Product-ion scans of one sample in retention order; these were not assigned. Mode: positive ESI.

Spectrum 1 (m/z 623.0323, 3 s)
623.0319 100
540.0063 96
477.9882 38
558.0145 28
475.9955 23
393.9691 21
413.9762 18
455.9875 18
331.9512 15
415.9707 15

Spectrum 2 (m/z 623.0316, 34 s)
540.0071 100
623.0333 99
558.0190 38
477.9839 35
393.9680 26
475.9944 22
455.9855 20
415.9763 15
413.9770 14
541.0070 11

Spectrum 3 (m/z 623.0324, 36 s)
540.0067 100
623.0309 93
558.0156 38
477.9870 34
393.9697 24
475.9922 20
455.9881 20
415.9702 17
331.9539 16
541.0052 12

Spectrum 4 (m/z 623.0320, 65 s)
540.0075 100
623.0319 86
477.9894 39
558.0157 32
393.9704 22
455.9857 20
475.9911 18
415.9738 15
541.0102 15
331.9521 13

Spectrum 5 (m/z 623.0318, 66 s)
623.0307 100
540.0070 91
558.0163 35
477.9870 31
475.9922 21
393.9698 21
455.9876 17
331.9552 13
415.9721 13
413.9769 12

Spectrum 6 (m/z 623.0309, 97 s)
540.0047 100
623.0326 98
477.9890 35
558.0150 29
475.9906 22
393.9704 22
455.9873 21
415.9738 16
413.9729 13
331.9525 13

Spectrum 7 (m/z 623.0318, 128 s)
540.0061 100
623.0335 88
477.9869 40
558.0190 32
393.9701 24
475.9941 23
455.9861 19
413.9745 13
415.9720 12
351.9574 11

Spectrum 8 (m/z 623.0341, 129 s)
540.0053 100
623.0325 89
477.9871 40
558.0162 31
393.9673 22
475.9963 21
455.9838 17
413.9753 13
331.9492 12
541.0063 12

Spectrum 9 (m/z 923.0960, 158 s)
301.0728 100
302.0760 18
323.0516 17
303.0761 10
301.0007 6
324.0609 4
598.9244 4
644.0187 4
146.0486 3

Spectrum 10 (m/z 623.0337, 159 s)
540.0070 100
623.0344 89
477.9887 36
558.0186 32
455.9855 22
393.9677 20
475.9899 20
413.9737 15
415.9738 12
541.0113 12

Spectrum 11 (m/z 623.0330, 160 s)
623.0333 100
540.0073 98
477.9890 36
558.0182 33
475.9948 21
393.9691 21
455.9868 17
413.9760 14
541.0066 12
331.9502 12

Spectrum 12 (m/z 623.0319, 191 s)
540.0030 100
623.0305 100
477.9871 41
558.0156 37
393.9688 28
475.9935 20
455.9830 18
413.9751 18
415.9697 13
331.9526 12

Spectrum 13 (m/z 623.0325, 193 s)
540.0063 100
623.0326 96
477.9848 37
558.0153 33
475.9959 24
455.9847 21
393.9708 20
415.9661 18
413.9786 13
541.0156 13

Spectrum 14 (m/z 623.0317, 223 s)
540.0042 100
623.0312 86
477.9877 36
558.0143 36
393.9678 27
475.9958 23
413.9749 17
415.9689 16
455.9917 15
541.0113 14

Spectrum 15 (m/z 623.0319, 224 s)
623.0321 100
540.0050 93
477.9891 42
558.0170 37
393.9709 29
475.9914 25
455.9811 23
541.0058 15
413.9761 14
415.9750 12

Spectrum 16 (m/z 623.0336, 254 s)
540.0052 100
623.0294 92
477.9895 39
558.0137 30
455.9890 26
393.9699 21
413.9745 18
475.9956 17
415.9715 16
541.0089 13

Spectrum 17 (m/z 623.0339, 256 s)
540.0073 100
623.0323 96
477.9871 39
558.0182 33
393.9706 24
455.9899 21
475.9899 21
415.9709 16
413.9742 16
331.9529 12

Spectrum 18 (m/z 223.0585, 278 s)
209.0155 100
207.0285 94
190.9972 63
211.0072 46
208.0292 43
169.0231 33
208.9441 24
119.0397 21
161.9879 20
206.9449 20

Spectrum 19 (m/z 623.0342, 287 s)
623.0315 100
540.0043 94
558.0182 38
477.9857 31
393.9691 28
475.9869 24
415.9742 21
455.9894 21
413.9753 15
541.0128 12

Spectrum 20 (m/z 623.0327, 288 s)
540.0020 100
623.0347 73
477.9899 36
558.0197 26
475.9928 22
393.9715 22
455.9828 20
413.9766 16
331.9515 14
415.9742 12

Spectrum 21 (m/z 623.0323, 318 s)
540.0063 100
623.0358 90
477.9893 53
558.0175 36
455.9837 24
393.9709 23
475.9937 22
413.9729 20
331.9543 12
415.9665 11

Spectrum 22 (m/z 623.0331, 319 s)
540.0062 100
623.0333 98
477.9879 40
558.0189 38
475.9895 26
455.9850 23
541.0119 17
393.9731 16
331.9523 14
413.9780 13

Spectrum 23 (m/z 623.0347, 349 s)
540.0063 100
623.0336 84
477.9916 36
558.0188 28
455.9864 23
393.9664 19
475.9918 19
415.9689 14
331.9511 13
541.0034 12

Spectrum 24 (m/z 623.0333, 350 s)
623.0340 100
540.0059 97
477.9900 46
393.9714 30
558.0194 30
455.9865 26
415.9701 20
475.9949 19
541.0100 16
413.9745 12

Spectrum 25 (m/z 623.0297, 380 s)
540.0048 100
623.0295 96
477.9886 38
558.0095 27
455.9897 24
393.9688 22
475.9932 19
413.9810 14
289.9433 12
351.9589 11

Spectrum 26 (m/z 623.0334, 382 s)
540.0060 100
623.0321 88
477.9901 49
558.0151 35
475.9935 26
393.9713 23
541.0087 17
455.9884 15
413.9807 14
331.9553 12

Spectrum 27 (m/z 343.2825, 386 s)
184.0715 100
264.2656 59
327.0721 38
278.2882 18
279.2863 9
124.9963 9
328.0851 8
265.2622 8
242.1990 7
124.9807 7

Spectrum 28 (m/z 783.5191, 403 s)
184.0699 100
542.4784 16
146.9740 15
725.5555 14
666.4825 12
667.5038 7
666.4127 7
602.4925 6
602.5305 6
601.5302 6

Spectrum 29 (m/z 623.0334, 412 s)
540.0063 100
623.0318 85
477.9863 40
558.0141 32
393.9706 29
455.9840 25
475.9889 22
415.9749 21
331.9550 18
413.9757 13

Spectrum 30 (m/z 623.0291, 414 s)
623.0336 100
540.0046 98
477.9866 41
558.0163 36
393.9737 31
475.9910 29
413.9722 25
331.9453 15
415.9629 14
455.9897 14

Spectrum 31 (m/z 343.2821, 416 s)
184.0702 100
264.2653 42
124.9943 20
327.0670 14
265.2664 14
278.2785 13
185.0768 8
328.0799 6
135.0078 5
184.0252 5

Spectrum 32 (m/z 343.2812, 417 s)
184.0708 100
264.2673 51
327.0734 21
278.2816 19
185.0703 13
124.9950 11
109.1000 8
285.2918 4
278.2296 4
328.0735 4

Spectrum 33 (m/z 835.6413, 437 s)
184.0708 100
652.6024 12
185.0728 10
776.5859 10
146.9763 9
184.0326 8
654.6189 7
653.6127 7
186.0691 6
652.5510 5

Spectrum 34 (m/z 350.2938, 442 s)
184.0701 100
264.2651 46
278.2846 22
124.9924 9
292.2952 7
279.2734 7
256.2566 5
185.0747 4
265.2799 4
185.0559 3

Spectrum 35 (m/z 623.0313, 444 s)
540.0067 100
623.0341 88
477.9902 40
558.0211 34
475.9924 31
455.9885 23
393.9580 19
415.9674 16
413.9739 15
541.0117 13

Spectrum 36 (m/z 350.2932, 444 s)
184.0705 100
264.2674 37
278.2843 16
185.0732 11
265.2701 10
278.2438 6
124.9982 6
264.1906 5
186.0770 4
184.0186 4

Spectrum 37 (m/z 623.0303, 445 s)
540.0043 100
623.0319 89
477.9869 53
393.9750 32
558.0069 31
331.9535 21
475.9921 21
455.9839 20
413.9764 20
415.9730 16

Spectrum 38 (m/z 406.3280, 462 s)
184.0714 100
264.2674 40
265.2733 14
185.0742 9
360.3322 7
124.9932 6

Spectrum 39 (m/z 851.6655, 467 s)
184.0694 100
668.5974 17
146.9788 14
670.6071 11
666.5837 11
782.5588 7
599.4808 7
723.4985 6
666.4952 6
851.6782 6

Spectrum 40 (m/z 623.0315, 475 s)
540.0029 100
623.0303 82
477.9953 44
558.0178 38
475.9896 34
455.9803 30
415.9656 23
541.0010 20
351.9582 18
393.9712 17

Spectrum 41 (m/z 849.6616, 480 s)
184.0702 100
666.5833 27
668.5974 17
146.9798 9
185.0701 9
667.5777 8
599.5034 7
784.5933 6
790.5707 6
783.5673 6

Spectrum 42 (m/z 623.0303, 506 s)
623.0306 100
540.0069 95
558.0135 37
477.9892 33
475.9916 25
393.9698 25
455.9890 24
415.9803 15
291.9368 13
226.9516 13

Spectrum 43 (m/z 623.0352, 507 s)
540.0036 100
623.0302 94
477.9869 44
558.0209 39
455.9835 34
393.9688 29
475.9988 25
413.9758 21
540.9929 19
415.9733 16

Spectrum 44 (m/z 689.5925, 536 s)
184.0695 100
226.9489 24
184.0239 11
216.9200 8
264.2625 7
352.8156 7
124.9959 7
254.8457 6
226.9063 6
370.7567 6

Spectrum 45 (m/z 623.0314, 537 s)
540.0024 100
623.0338 83
477.9921 58
558.0146 50
393.9720 36
475.9882 33
413.9701 25
415.9749 24
331.9502 23
455.9900 23

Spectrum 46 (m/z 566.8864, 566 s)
226.9482 100
158.9590 95
160.9675 11
184.8823 8
226.1414 6
255.2438 5
170.9590 5

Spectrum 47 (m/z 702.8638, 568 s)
226.9486 100
158.9605 25
184.0692 18
645.3624 17
227.9549 10
294.8704 8
270.9683 7
294.9113 7
362.9251 7
699.4858 6

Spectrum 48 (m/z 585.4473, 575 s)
585.4392 100
158.9617 20
226.9485 16
529.4006 12
175.0272 12
529.3651 10
184.9769 7
270.9751 7
200.9497 6
247.9219 6

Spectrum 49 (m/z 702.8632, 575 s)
226.9463 100
158.9600 61
645.3641 10
362.9131 10
216.9205 9
294.9377 7
200.9412 6
227.9608 5
184.0557 5
249.2465 5

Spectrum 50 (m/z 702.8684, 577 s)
226.9494 100
158.9592 33
362.9236 12
294.9415 11
192.9217 6
430.9152 5
162.0305 5
335.2193 5
206.8984 4
645.3788 4

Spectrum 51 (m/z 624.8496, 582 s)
622.0322 100
623.0432 30
226.9497 28
216.9160 17
539.9805 14
558.0074 12
455.9943 10
622.9833 9
158.9469 8
200.9547 8

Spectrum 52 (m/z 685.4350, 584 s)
685.4338 100
216.9201 1

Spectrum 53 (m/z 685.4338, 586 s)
685.4343 100

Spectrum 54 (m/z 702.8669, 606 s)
226.9482 100
158.9605 23
362.9221 12
294.9435 6
184.0732 6
355.0760 6
227.9454 5
633.5746 4
158.9220 4
266.2607 3

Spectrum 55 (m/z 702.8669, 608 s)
226.9501 100
158.9621 43
294.9386 10
227.9519 9
362.9248 6
176.0728 5
184.0629 5
292.9639 4
635.4977 4
159.9604 4

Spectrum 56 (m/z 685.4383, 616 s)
685.4365 100
226.9526 22
218.9113 8
242.8534 7
152.1408 5
445.3941 5
242.9392 5

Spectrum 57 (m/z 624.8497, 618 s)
622.0286 100
216.9232 34
226.9524 25
623.0301 22
540.0120 14
158.9548 9
311.2820 8
294.9361 8
622.4454 7
393.9583 7

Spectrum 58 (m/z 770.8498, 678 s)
226.9487 100
362.9236 19
158.9565 15
226.8964 8
294.9446 6
162.0336 6
298.0004 6
430.9208 5
161.0169 4
345.8945 4

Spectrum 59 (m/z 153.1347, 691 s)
153.1342 100
125.1040 11
96.0741 9
112.0915 9
111.0860 7
98.0793 5

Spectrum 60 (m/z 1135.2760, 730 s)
1135.2731 100
1133.2815 75
226.9485 24
430.9181 8
362.9168 7
444.9536 7
158.9577 6
134.9941 5
294.9426 4
184.0686 4

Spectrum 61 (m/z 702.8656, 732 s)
226.9499 100
158.9611 28
362.9250 10
184.0699 5
294.9395 5
227.9553 4
430.9147 4

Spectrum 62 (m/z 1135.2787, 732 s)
1135.2747 100
1133.2670 71
226.9491 59
362.9265 15
158.9601 13
430.9091 12
498.9075 7
294.9241 7
931.5114 6
521.8566 5

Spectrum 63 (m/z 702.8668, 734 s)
226.9496 100
158.9603 22
362.9265 11
294.9369 5
227.9552 4
430.9100 3

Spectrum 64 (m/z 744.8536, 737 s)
200.9507 100
184.0696 32
226.9489 32
336.9291 18
158.9542 7
268.9306 7
270.9631 6
378.9186 6
404.8874 5
202.9583 5

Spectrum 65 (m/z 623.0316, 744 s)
540.0031 100
623.0334 84
558.0169 40
477.9837 40
475.9913 33
455.9822 26
393.9739 25
413.9774 19
415.9646 16
351.9543 15

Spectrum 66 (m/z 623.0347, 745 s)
623.0342 100
540.0024 98
477.9882 42
558.0117 36
455.9897 33
393.9667 26
413.9811 25
475.9914 23
415.9657 19
541.0170 16

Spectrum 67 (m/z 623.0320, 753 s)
540.0037 100
623.0325 82
477.9857 40
558.0162 29
475.9936 22
393.9701 22
413.9760 17
455.9883 17
415.9704 16
331.9542 14

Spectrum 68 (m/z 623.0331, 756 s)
540.0073 100
623.0319 83
477.9894 41
558.0187 33
393.9706 22
455.9868 21
475.9934 21
413.9768 17
541.0076 14
415.9720 13

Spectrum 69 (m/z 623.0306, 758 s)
540.0071 100
623.0308 79
477.9901 39
558.0174 31
475.9931 21
455.9878 20
413.9763 20
393.9708 20
331.9518 16
415.9748 13

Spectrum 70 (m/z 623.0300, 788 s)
540.0049 100
623.0320 95
477.9905 39
558.0161 38
475.9905 30
393.9705 25
455.9867 24
331.9528 15
413.9760 15
541.0092 15

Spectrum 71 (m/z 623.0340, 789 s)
540.0058 100
623.0319 94
477.9900 48
558.0156 39
475.9944 27
393.9650 23
455.9839 23
413.9753 17
415.9696 15
541.0071 12

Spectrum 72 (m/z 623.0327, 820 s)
540.0052 100
623.0338 85
477.9880 43
558.0135 32
393.9697 24
475.9916 21
455.9885 19
413.9765 14
415.9739 12
331.9549 11

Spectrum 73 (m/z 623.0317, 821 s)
540.0034 100
623.0332 99
477.9903 45
558.0209 41
393.9674 26
475.9922 24
455.9858 22
413.9742 15
415.9749 15
331.9521 15

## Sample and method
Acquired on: maXis
Run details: method: positive mode LC-MS/MS, maXis; run type: blank
Data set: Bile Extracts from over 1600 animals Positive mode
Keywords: Bile Acids, Animals, Bile Salts
